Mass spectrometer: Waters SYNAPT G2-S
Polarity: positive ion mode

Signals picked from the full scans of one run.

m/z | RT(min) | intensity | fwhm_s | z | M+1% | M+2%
444.405 | 9.43 | 8.8e2 | 11 | - | - | -
849.559 | 9.43 | 8.7e2 | 19 | - | - | -
890.642 | 9.43 | 7.8e2 | 10 | - | - | -
1079.802 | 9.43 | 7.2e2 | 6 | - | - | -
693.469 | 9.45 | 1.2e3 | 7 | - | - | -
523.361 | 9.45 | 9.2e2 | 7 | - | - | -
607.391 | 9.48 | 1.2e3 | 36 | - | - | -
1048.786 | 9.48 | 1.1e3 | 9 | - | - | -
973.665 | 9.48 | 1.0e3 | 21 | 1 | 55 | -
756.617 | 9.48 | 6.1e2 | 11 | - | - | -
650.978 | 9.50 | 1.2e3 | 36 | - | - | -
882.725 | 9.50 | 1.1e3 | 23 | - | - | -
789.061 | 9.50 | 7.9e2 | 12 | - | - | -
414.432 | 9.50 | 6.8e2 | 9 | - | - | -
729.504 | 9.50 | 5.9e2 | 6 | - | - | -
1026.658 | 9.51 | 1.1e3 | 12 | - | - | -
879.578 | 9.51 | 9.5e2 | 8 | - | - | -
1037.782 | 9.51 | 8.8e2 | 10 | - | - | -
907.596 | 9.51 | 8.5e2 | 14 | - | - | -
818.532 | 9.51 | 7.8e2 | 10 | - | - | -
583.498 | 9.51 | 6.7e2 | 9 | - | - | -
835.566 | 9.51 | 6.4e2 | 17 | - | - | -
480.426 | 9.53 | 1.2e3 | 29 | - | - | -
1031.719 | 9.53 | 9.7e2 | 9 | - | - | -
615.456 | 9.53 | 8.6e2 | 12 | - | - | -
767.060 | 9.53 | 8.0e2 | 13 | - | - | -
553.488 | 9.53 | 7.4e2 | 19 | - | - | -
843.577 | 9.55 | 1.1e3 | 8 | - | - | -
965.626 | 9.55 | 1.1e3 | 11 | - | - | -
776.522 | 9.55 | 9.8e2 | 8 | - | - | -
338.154 | 9.55 | 9.7e2 | 38 | - | - | -
683.491 | 9.55 | 9.1e2 | 11 | - | - | -
819.548 | 9.55 | 7.5e2 | 24 | - | - | -
635.441 | 9.55 | 6.8e2 | 13 | - | - | -
787.549 | 9.55 | 5.6e2 | 12 | - | - | -
847.556 | 9.56 | 1.0e3 | 32 | - | - | -
856.569 | 9.56 | 9.3e2 | 21 | - | - | -
831.583 | 9.56 | 6.6e2 | 10 | - | - | -
661.468 | 9.58 | 1.1e3 | 10 | - | - | -
709.020 | 9.58 | 1.0e3 | 55 | - | - | -
876.660 | 9.58 | 9.3e2 | 8 | - | - | -
685.564 | 9.58 | 8.2e2 | 13 | - | - | -
788.567 | 9.58 | 7.0e2 | 5 | - | - | -
715.519 | 9.60 | 9.5e2 | 4 | - | - | -
724.540 | 9.60 | 8.5e2 | 17 | - | - | -
789.516 | 9.60 | 8.5e2 | 10 | - | - | -
818.081 | 9.60 | 7.3e2 | 15 | - | - | -
580.430 | 9.60 | 7.0e2 | 7 | - | - | -
312.326 | 9.60 | 5.9e2 | 15 | - | - | -
825.531 | 9.60 | 5.8e2 | 7 | - | - | -
905.683 | 9.60 | 5.4e2 | 8 | - | - | -
1035.787 | 9.62 | 8.3e2 | 19 | - | - | -
1026.774 | 9.62 | 7.5e2 | 10 | - | - | -
455.372 | 9.62 | 7.1e2 | 5 | - | - | -
847.605 | 9.62 | 5.9e2 | 6 | - | - | -
213.020 | 9.62 | 5.8e2 | 10 | - | - | -
671.478 | 9.63 | 7.3e2 | 9 | - | - | -
883.627 | 9.63 | 4.9e2 | 8 | - | - | -
858.579 | 9.63 | 4.7e2 | 6 | - | - | -
1031.706 | 9.65 | 1.0e3 | 11 | - | - | -
982.773 | 9.65 | 6.9e2 | 10 | - | - | -
839.606 | 9.65 | 6.8e2 | 7 | - | - | -
886.596 | 9.65 | 6.1e2 | 7 | - | - | -
557.915 | 9.67 | 1.1e3 | 14 | - | - | -
943.708 | 9.67 | 1.0e3 | 45 | - | - | -
669.234 | 9.67 | 7.4e2 | 8 | - | - | -
613.507 | 9.67 | 6.1e2 | 11 | - | - | -
407.334 | 9.67 | 5.0e2 | 7 | - | - | -
529.393 | 9.67 | 4.3e2 | 5 | - | - | -
1080.793 | 9.68 | 1.2e3 | 18 | - | - | -
642.458 | 9.68 | 8.6e2 | 6 | - | - | -
759.545 | 9.68 | 8.3e2 | 11 | - | - | -
857.567 | 9.68 | 8.1e2 | 17 | - | - | -
625.450 | 9.68 | 6.3e2 | 8 | - | - | -
567.503 | 9.68 | 5.6e2 | 5 | - | - | -
964.140 | 9.68 | 5.6e2 | 15 | - | - | -
943.501 | 9.68 | 5.5e2 | 11 | - | - | -
754.524 | 9.70 | 8.1e2 | 10 | - | - | -
786.517 | 9.70 | 7.6e2 | 16 | - | - | -
861.673 | 9.70 | 6.7e2 | 7 | - | - | -
491.373 | 9.70 | 6.7e2 | 10 | - | - | -
796.601 | 9.70 | 5.8e2 | 13 | - | - | -
492.435 | 9.70 | 5.4e2 | 14 | - | - | -
1052.783 | 9.72 | 1.2e3 | 21 | - | - | -
987.744 | 9.72 | 1.2e3 | 5 | - | - | -
949.719 | 9.72 | 6.6e2 | 13 | - | - | -
854.121 | 9.72 | 6.4e2 | 15 | - | - | -
338.342 | 9.72 | 5.1e2 | 14 | - | - | -
974.727 | 9.74 | 1.1e3 | 16 | - | - | -
849.568 | 9.74 | 7.4e2 | 7 | - | - | -
935.623 | 9.74 | 6.6e2 | 4 | - | - | -
673.494 | 9.74 | 6.1e2 | 9 | - | - | -
421.352 | 9.74 | 4.2e2 | 6 | - | - | -
698.580 | 9.75 | 1.2e3 | 23 | - | - | -
788.585 | 9.75 | 9.5e2 | 6 | - | - | -
583.500 | 9.75 | 7.8e2 | 19 | - | - | -
964.632 | 9.75 | 5.3e2 | 15 | - | - | -
701.412 | 9.75 | 5.3e2 | 12 | - | - | -
1045.750 | 9.77 | 1.2e3 | 13 | - | - | -
891.596 | 9.77 | 8.7e2 | 17 | - | - | -
818.536 | 9.77 | 8.0e2 | 11 | - | - | -
682.584 | 9.77 | 7.4e2 | 10 | - | - | -
736.514 | 9.77 | 7.3e2 | 10 | - | - | -
714.576 | 9.77 | 7.0e2 | 11 | - | - | -
877.655 | 9.77 | 7.0e2 | 10 | - | - | -
883.728 | 9.77 | 6.2e2 | 9 | - | - | -
776.547 | 9.77 | 4.9e2 | 7 | - | - | -
1067.826 | 9.77 | 4.5e2 | 7 | - | - | -
519.395 | 9.79 | 6.5e2 | 6 | - | - | -
548.421 | 9.79 | 6.1e2 | 10 | - | - | -
1064.803 | 9.79 | 5.4e2 | 10 | - | - | -
671.557 | 9.79 | 4.7e2 | 7 | - | - | -
817.582 | 9.82 | 1.0e3 | 15 | - | - | -
974.707 | 9.82 | 8.6e2 | 11 | - | - | -
511.396 | 9.82 | 7.8e2 | 9 | - | - | -
774.556 | 9.82 | 7.1e2 | 8 | - | - | -
824.596 | 9.82 | 7.1e2 | 9 | - | - | -
968.743 | 9.82 | 6.7e2 | 13 | - | - | -
789.597 | 9.82 | 6.4e2 | 8 | - | - | -
1013.671 | 9.82 | 5.7e2 | 13 | - | - | -
857.581 | 9.83 | 7.6e2 | 10 | - | - | -
1084.693 | 9.83 | 7.4e2 | 9 | - | - | -
641.541 | 9.85 | 9.7e2 | 34 | - | - | -
977.712 | 9.85 | 5.1e2 | 7 | - | - | -
698.569 | 9.87 | 8.9e2 | 11 | - | - | -
655.556 | 9.87 | 6.5e2 | 8 | - | - | -
892.594 | 9.87 | 5.9e2 | 9 | - | - | -
643.520 | 9.88 | 5.0e2 | 8 | - | - | -
685.566 | 9.90 | 9.7e2 | 6 | - | - | -
